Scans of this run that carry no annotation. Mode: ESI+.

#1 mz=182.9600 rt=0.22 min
ProductMz | height (%)
58.954 | 7
59.955 | 2
60.951 | 2
84.960 | 3
99.980 | 8
100.024 | 3
100.980 | 1
101.977 | 3
102.022 | 4
113.964 | 3
117.991 | 83
118.991 | 18
119.988 | 26
120.032 | 1
121.991 | 2
128.019 | 3
130.997 | 12
131.974 | 2
134.999 | 1
136.001 | 71
137.002 | 16
137.998 | 23
140.003 | 48
141.007 | 8
142.008 | 2
142.035 | 2
143.004 | 2
145.990 | 1
149.008 | 100
152.011 | 1
156.997 | 1
159.017 | 7
160.019 | 2
161.015 | 2
162.994 | 1
171.988 | 2

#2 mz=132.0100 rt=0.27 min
ProductMz | height (%)
58.954 | 58
59.955 | 4
76.964 | 4
82.014 | 2
94.975 | 3
99.980 | 9
100.024 | 16
105.003 | 4
108.990 | 9
112.985 | 1
117.991 | 100
118.035 | 7
118.991 | 7
119.019 | 2
127.001 | 9

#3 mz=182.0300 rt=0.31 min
ProductMz | height (%)
58.954 | 8
76.964 | 1
80.948 | 3
82.945 | 2
86.993 | 1
94.975 | 1
99.980 | 9
100.024 | 5
102.022 | 1
105.004 | 2
110.009 | 3
117.991 | 100
118.035 | 1
118.991 | 6
128.019 | 34
136.001 | 91
137.002 | 6
141.007 | 10
146.030 | 6
159.017 | 10
164.921 | 1
167.032 | 2

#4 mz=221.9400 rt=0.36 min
ProductMz | height (%)
64.016 | 2
68.983 | 1
82.014 | 3
84.960 | 15
86.993 | 3
90.977 | 2
96.922 | 1
100.024 | 14
101.025 | 2
102.970 | 3
105.003 | 4
110.009 | 4
113.057 | 4
118.035 | 5
128.019 | 35
129.020 | 3
137.974 | 2
146.030 | 6
164.921 | 100
179.981 | 19
180.960 | 4
180.982 | 5
181.978 | 2
197.992 | 18
198.926 | 39
198.993 | 6
199.927 | 5
199.989 | 2
202.997 | 1
208.955 | 16
216.903 | 8
216.937 | 30
217.937 | 4
221.942 | 16

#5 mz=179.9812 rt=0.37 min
ProductMz | height (%)
55.055 | 4
58.954 | 2
64.016 | 8
73.029 | 4
76.964 | 6
80.948 | 6
82.014 | 14
82.945 | 11
84.960 | 7
88.953 | 2
94.975 | 4
100.024 | 100
101.025 | 10
105.003 | 5
107.001 | 5
112.985 | 4
118.035 | 33
119.036 | 4
121.089 | 8
128.019 | 11
130.017 | 2
131.055 | 11
133.053 | 9
149.008 | 4
149.066 | 7
151.063 | 15
154.071 | 4
156.009 | 2
156.965 | 2
157.018 | 2
161.047 | 28
162.091 | 3
163.001 | 1
167.032 | 7
175.045 | 9
179.981 | 44

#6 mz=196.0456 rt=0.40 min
ProductMz | height (%)
80.948 | 7
84.960 | 1
100.024 | 5
118.035 | 1
129.040 | 3
140.003 | 1
147.050 | 2
149.008 | 2
150.007 | 1
152.056 | 5
155.018 | 2
170.066 | 4
172.943 | 3
173.030 | 57
174.031 | 4
190.953 | 3
191.040 | 100
192.042 | 7
196.046 | 52

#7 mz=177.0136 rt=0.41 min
ProductMz | height (%)
55.935 | 2
56.965 | 11
62.982 | 100
64.016 | 28
71.049 | 2
76.928 | 3
80.948 | 56
82.945 | 22
88.969 | 2
92.026 | 3
99.044 | 2
100.025 | 3
105.003 | 5
113.060 | 9
114.972 | 2
118.881 | 2
123.044 | 6
128.951 | 13
131.056 | 11
135.927 | 7
135.945 | 2
136.001 | 11
146.962 | 8
147.050 | 3
149.012 | 2
149.066 | 22
153.937 | 17
154.012 | 10
154.933 | 3
159.004 | 9
159.015 | 2
159.051 | 41
159.065 | 6
160.052 | 2
172.943 | 21
177.014 | 99

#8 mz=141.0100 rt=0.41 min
ProductMz | height (%)
56.943 | 2
58.954 | 36
58.998 | 1
59.955 | 3
67.055 | 1
71.049 | 2
72.937 | 4
76.964 | 2
80.948 | 8
82.014 | 6
82.945 | 7
86.993 | 1
90.948 | 3
94.974 | 1
95.049 | 2
99.980 | 10
100.024 | 50
101.025 | 3
105.003 | 2
113.060 | 1
113.964 | 12
117.990 | 100
118.035 | 18
118.991 | 9
119.036 | 1
123.040 | 1
128.019 | 5
131.974 | 5
136.001 | 83
137.002 | 8
141.006 | 2

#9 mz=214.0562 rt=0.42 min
ProductMz | height (%)
62.982 | 1
84.960 | 2
100.024 | 2
105.003 | 2
128.951 | 2
129.040 | 2
131.930 | 1
146.961 | 1
147.050 | 1
149.941 | 2
152.056 | 3
155.018 | 3
170.066 | 2
172.943 | 3
173.030 | 52
174.031 | 4
189.007 | 1
190.011 | 2
190.954 | 2
191.040 | 88
192.042 | 7
195.959 | 1
196.046 | 100
197.047 | 9
208.955 | 5
214.056 | 65

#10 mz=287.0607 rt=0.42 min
ProductMz | height (%)
80.948 | 5
145.034 | 2
164.921 | 4
166.916 | 2
170.997 | 2
173.030 | 24
174.031 | 2
181.071 | 2
189.007 | 11
191.040 | 43
192.042 | 4
197.066 | 2
199.082 | 3
207.018 | 6
215.077 | 3
225.061 | 6
241.056 | 7
243.071 | 4
251.040 | 9
258.929 | 3
259.015 | 14
259.065 | 4
260.017 | 2
269.051 | 100
270.053 | 12
276.939 | 2
287.061 | 93

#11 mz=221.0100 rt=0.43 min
ProductMz | height (%)
56.965 | 2
62.982 | 7
64.016 | 8
82.014 | 11
84.960 | 13
87.044 | 4
90.977 | 8
100.024 | 44
102.970 | 4
118.035 | 13
125.936 | 10
128.020 | 9
159.040 | 8
161.019 | 7
161.971 | 2
173.030 | 1
174.030 | 6
174.939 | 2
175.027 | 13
179.981 | 92
180.983 | 8
185.082 | 1
189.007 | 1
192.042 | 6
192.949 | 1
193.038 | 12
197.992 | 100
198.926 | 7
198.992 | 6
202.026 | 9
202.997 | 5
203.029 | 20
215.981 | 1
216.901 | 6
216.936 | 7
221.007 | 4

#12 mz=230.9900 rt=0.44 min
ProductMz | height (%)
55.935 | 2
56.965 | 5
64.016 | 12
70.066 | 2
80.948 | 1
84.960 | 16
85.029 | 10
102.970 | 1
125.962 | 1
128.951 | 2
146.962 | 2
157.966 | 8
170.997 | 21
173.029 | 1
175.976 | 1
185.029 | 2
189.007 | 100
190.010 | 12
191.040 | 7
196.045 | 4
203.040 | 2
207.018 | 52
208.001 | 1
208.021 | 6
208.955 | 31
210.989 | 8
212.024 | 1
212.978 | 7
213.060 | 1
214.056 | 2
216.979 | 2
218.003 | 2
224.933 | 5
226.931 | 5
228.999 | 9
230.989 | 16

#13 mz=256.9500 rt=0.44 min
ProductMz | height (%)
58.066 | 2
80.948 | 19
82.945 | 6
84.960 | 2
142.939 | 2
189.008 | 2
198.996 | 100
199.999 | 2
209.956 | 4
210.953 | 18
210.988 | 4
229.000 | 3
232.986 | 2
233.968 | 4

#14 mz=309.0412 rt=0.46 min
ProductMz | height (%)
62.982 | 14
80.948 | 27
82.945 | 3
164.921 | 1
166.916 | 1
170.997 | 4
176.914 | 1
177.014 | 100
178.017 | 3
188.957 | 2
189.007 | 28
194.925 | 6
195.011 | 33
196.013 | 4
206.966 | 4
207.018 | 16
210.989 | 2
212.936 | 2
213.022 | 29
214.024 | 2
229.000 | 2
258.928 | 4
259.014 | 6
262.987 | 2
267.033 | 4
268.035 | 1
268.965 | 1
280.998 | 5
286.923 | 4
286.974 | 8
287.006 | 2
290.946 | 6
291.031 | 15
309.043 | 96

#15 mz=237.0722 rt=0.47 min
ProductMz | height (%)
56.965 | 2
62.982 | 1
69.070 | 1
80.948 | 6
82.945 | 6
84.960 | 5
100.025 | 1
115.964 | 3
127.073 | 14
132.890 | 1
132.903 | 1
150.900 | 1
152.056 | 2
154.932 | 3
155.019 | 1
172.943 | 14
173.029 | 35
174.032 | 2
177.014 | 5
190.953 | 16
191.040 | 61
192.041 | 4
195.959 | 9
196.046 | 100
197.027 | 1
197.047 | 7
198.995 | 21
200.000 | 1
213.024 | 1
213.969 | 10
214.056 | 61
214.903 | 7
215.059 | 5
219.007 | 1
219.053 | 3
232.914 | 3

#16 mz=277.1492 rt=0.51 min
ProductMz | height (%)
127.073 | 2
128.019 | 2
145.071 | 2
157.084 | 12
163.082 | 6
164.921 | 2
173.066 | 66
174.067 | 6
191.077 | 100
192.078 | 7
197.064 | 3
214.093 | 2
231.007 | 3
259.016 | 2
277.149 | 2

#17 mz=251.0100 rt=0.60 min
ProductMz | height (%)
64.016 | 5
80.948 | 43
82.945 | 10
84.960 | 11
100.025 | 7
112.992 | 4
120.903 | 4
133.017 | 10
148.977 | 7
152.137 | 5
157.084 | 16
174.998 | 8
189.043 | 11
191.059 | 41
198.161 | 5
209.026 | 8
209.070 | 7
215.030 | 100
215.052 | 6
215.059 | 6
227.035 | 8
233.040 | 34
233.068 | 9

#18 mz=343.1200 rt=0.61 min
ProductMz | height (%)
56.965 | 5
64.046 | 3
80.948 | 7
102.978 | 3
115.007 | 3
119.121 | 3
133.018 | 12
164.920 | 6
189.044 | 21
191.059 | 100
209.025 | 65
209.069 | 26
227.036 | 73
231.923 | 3
249.103 | 4
252.914 | 3
284.983 | 4
307.142 | 77
307.174 | 3
312.345 | 4

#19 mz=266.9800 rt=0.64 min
ProductMz | height (%)
50.908 | 3
55.061 | 3
56.965 | 4
58.066 | 3
69.932 | 3
73.029 | 3
80.933 | 3
80.948 | 8
85.964 | 3
89.060 | 8
114.924 | 4
117.975 | 3
134.108 | 4
157.084 | 96
159.033 | 4
185.012 | 27
190.975 | 6
191.059 | 8
203.023 | 100
205.056 | 6
221.034 | 40
230.986 | 7
231.007 | 66
245.004 | 5
249.018 | 26

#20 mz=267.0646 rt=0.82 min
ProductMz | height (%)
73.029 | 6
80.948 | 3
82.945 | 2
89.060 | 3
133.086 | 2
134.143 | 2
141.022 | 3
159.033 | 3
182.018 | 2
183.014 | 7
185.012 | 24
203.023 | 100
204.028 | 2
221.033 | 37
226.039 | 2

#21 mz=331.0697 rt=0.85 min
ProductMz | height (%)
80.948 | 8
82.945 | 4
159.033 | 5
185.012 | 31
188.019 | 2
199.860 | 2
203.023 | 100
206.177 | 2
221.033 | 43
308.903 | 2
331.071 | 21

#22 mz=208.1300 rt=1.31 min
ProductMz | height (%)
55.055 | 6
59.050 | 5
70.971 | 3
80.948 | 16
82.945 | 5
84.960 | 100
102.971 | 21
120.981 | 5
123.990 | 4
125.987 | 15
143.997 | 33
149.060 | 58
150.066 | 4
184.911 | 6
185.928 | 6
203.940 | 7
208.133 | 53

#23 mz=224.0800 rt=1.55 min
ProductMz | height (%)
69.070 | 1
73.029 | 1
89.060 | 1
113.964 | 3
141.959 | 2
155.975 | 7
156.983 | 3
159.969 | 1
173.066 | 1
177.957 | 4
183.049 | 6
183.063 | 2
200.973 | 6
201.061 | 99
202.062 | 6
219.072 | 100
220.073 | 8
224.077 | 8

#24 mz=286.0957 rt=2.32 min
ProductMz | height (%)
56.965 | 2
131.000 | 1
154.087 | 3
158.995 | 6
171.034 | 2
174.990 | 16
177.006 | 5
188.007 | 1
189.006 | 6
189.043 | 2
199.026 | 1
199.064 | 1
209.049 | 4
217.075 | 4
227.024 | 1
227.059 | 31
227.081 | 1
235.087 | 3
244.035 | 3
245.033 | 9
245.070 | 100
246.074 | 4
261.042 | 6
262.045 | 24
263.045 | 17
263.081 | 52
264.043 | 4
264.084 | 1
268.086 | 2
281.053 | 5

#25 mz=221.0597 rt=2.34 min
ProductMz | height (%)
56.965 | 15
139.007 | 2
157.017 | 17
175.028 | 100
176.032 | 2
193.039 | 38
198.044 | 4
216.055 | 1

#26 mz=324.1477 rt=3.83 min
ProductMz | height (%)
53.892 | 2
57.070 | 3
80.948 | 23
89.060 | 4
123.082 | 2
167.179 | 3
206.895 | 3
215.120 | 3
227.059 | 37
239.202 | 3
245.070 | 83
261.042 | 4
263.080 | 31
279.178 | 3
283.120 | 6
286.837 | 3
289.137 | 20
301.132 | 100
302.136 | 11
319.143 | 43
320.146 | 3

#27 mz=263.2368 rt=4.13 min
ProductMz | height (%)
55.055 | 9
57.070 | 25
67.055 | 45
69.070 | 16
71.086 | 15
79.054 | 12
81.070 | 71
83.086 | 16
91.054 | 5
93.070 | 24
95.086 | 84
97.101 | 9
105.070 | 12
107.086 | 21
109.101 | 49
111.081 | 5
119.086 | 19
121.101 | 25
123.117 | 29
133.101 | 30
135.117 | 22
137.096 | 5
137.133 | 12
147.117 | 29
149.133 | 16
151.148 | 5
161.133 | 19
163.148 | 14
165.163 | 8
175.149 | 21
177.163 | 5
179.179 | 5
189.163 | 5
203.179 | 5
245.227 | 77
263.239 | 100

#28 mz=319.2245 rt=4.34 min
ProductMz | height (%)
74.097 | 5
80.948 | 3
82.945 | 5
86.095 | 4
303.290 | 3
319.222 | 100

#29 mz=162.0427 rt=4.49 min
ProductMz | height (%)
50.986 | 2
58.066 | 12
95.855 | 3
98.000 | 4
105.034 | 100
121.016 | 67
124.850 | 4
139.027 | 64
162.043 | 68

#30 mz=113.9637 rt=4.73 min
ProductMz | height (%)
59.061 | 2
62.024 | 4
69.070 | 2
71.029 | 100
72.081 | 3
72.937 | 14
73.076 | 2
79.054 | 3
80.035 | 23
90.001 | 3
90.948 | 7
91.001 | 1
96.081 | 4
99.006 | 2
100.024 | 3
113.964 | 2

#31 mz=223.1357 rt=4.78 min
ProductMz | height (%)
58.066 | 2
69.070 | 3
72.937 | 8
73.029 | 6
89.060 | 2
90.948 | 2
113.964 | 73
114.948 | 7
131.974 | 22
132.959 | 13
137.964 | 15
141.959 | 61
149.024 | 8
153.960 | 3
155.975 | 100
156.983 | 36
159.946 | 9
159.969 | 67
164.082 | 3
164.920 | 6
164.932 | 2
174.993 | 16
177.956 | 69
178.991 | 2
180.080 | 2
182.096 | 5
182.962 | 8
182.985 | 3
193.004 | 2
194.097 | 30
195.102 | 2
196.110 | 2
200.973 | 85
208.112 | 40
209.118 | 2
223.136 | 55

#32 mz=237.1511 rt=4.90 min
ProductMz | height (%)
80.948 | 1
172.978 | 1
194.096 | 1
196.112 | 2
207.104 | 1
208.112 | 15
209.119 | 3
222.128 | 80
223.132 | 6
237.151 | 100

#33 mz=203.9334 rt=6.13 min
ProductMz | height (%)
116.873 | 4
121.016 | 17
129.112 | 4
138.056 | 4
139.027 | 21
159.076 | 4
162.043 | 100
162.103 | 5
162.908 | 18
184.947 | 5

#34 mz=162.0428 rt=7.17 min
ProductMz | height (%)
78.067 | 1
90.977 | 2
94.065 | 1
98.000 | 2
121.016 | 76
121.076 | 2
122.000 | 5
122.071 | 7
122.084 | 4
132.991 | 1
135.092 | 2
139.027 | 89
140.082 | 6
162.043 | 100

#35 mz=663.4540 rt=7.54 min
ProductMz | height (%)
57.070 | 21
80.948 | 8
263.274 | 5
327.078 | 24
383.140 | 39
439.204 | 56
495.265 | 100
496.272 | 8
548.907 | 5
551.331 | 25
607.392 | 24

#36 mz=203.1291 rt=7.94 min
ProductMz | height (%)
59.009 | 5
67.910 | 4
90.977 | 28
107.061 | 5
121.966 | 6
139.026 | 7
162.043 | 71
162.103 | 11
162.998 | 11
171.177 | 6
186.103 | 11
203.132 | 100

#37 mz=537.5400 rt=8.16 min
ProductMz | height (%)
80.089 | 1
80.948 | 13
82.945 | 8
90.977 | 2
91.987 | 2
216.923 | 3
281.294 | 25
282.278 | 100
283.283 | 4
299.305 | 24
344.809 | 2
409.460 | 2
537.536 | 4

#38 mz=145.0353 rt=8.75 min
ProductMz | height (%)
56.965 | 3
62.929 | 4
69.034 | 1
71.049 | 3
81.034 | 2
84.960 | 100
85.028 | 3
85.963 | 2
86.956 | 1
97.008 | 5
97.029 | 2
99.044 | 12
100.112 | 5
102.970 | 24
103.956 | 2
104.009 | 1
113.964 | 1
116.972 | 3
117.980 | 1
118.967 | 5
119.975 | 2
120.981 | 11
121.966 | 20
122.019 | 58
125.986 | 1
126.972 | 1
127.039 | 4

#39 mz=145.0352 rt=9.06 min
ProductMz | height (%)
56.965 | 3
62.929 | 1
69.034 | 2
71.049 | 4
81.034 | 2
84.960 | 100
85.029 | 3
85.963 | 3
86.956 | 1
97.008 | 4
97.028 | 2
99.044 | 12
100.112 | 4
102.970 | 23
103.956 | 1
104.009 | 1
116.972 | 2
118.968 | 2
119.975 | 1
120.981 | 11
121.966 | 8
122.019 | 49
125.986 | 1
126.971 | 2
127.039 | 3
138.991 | 1

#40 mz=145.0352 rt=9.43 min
ProductMz | height (%)
56.965 | 3
69.034 | 2
71.049 | 4
81.034 | 2
84.960 | 100
85.029 | 2
85.040 | 1
85.963 | 3
86.956 | 1
97.008 | 4
97.028 | 1
99.044 | 12
100.112 | 4
102.970 | 25
104.009 | 1
116.972 | 1
118.967 | 2
120.981 | 11
121.966 | 7
122.019 | 58
125.986 | 1
127.039 | 3

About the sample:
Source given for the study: environmental samples
Acquired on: Q Exactive
Preparation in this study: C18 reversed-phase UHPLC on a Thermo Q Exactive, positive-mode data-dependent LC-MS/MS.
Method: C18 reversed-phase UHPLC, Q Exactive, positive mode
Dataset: EMP 500 Metabolomics
Keywords: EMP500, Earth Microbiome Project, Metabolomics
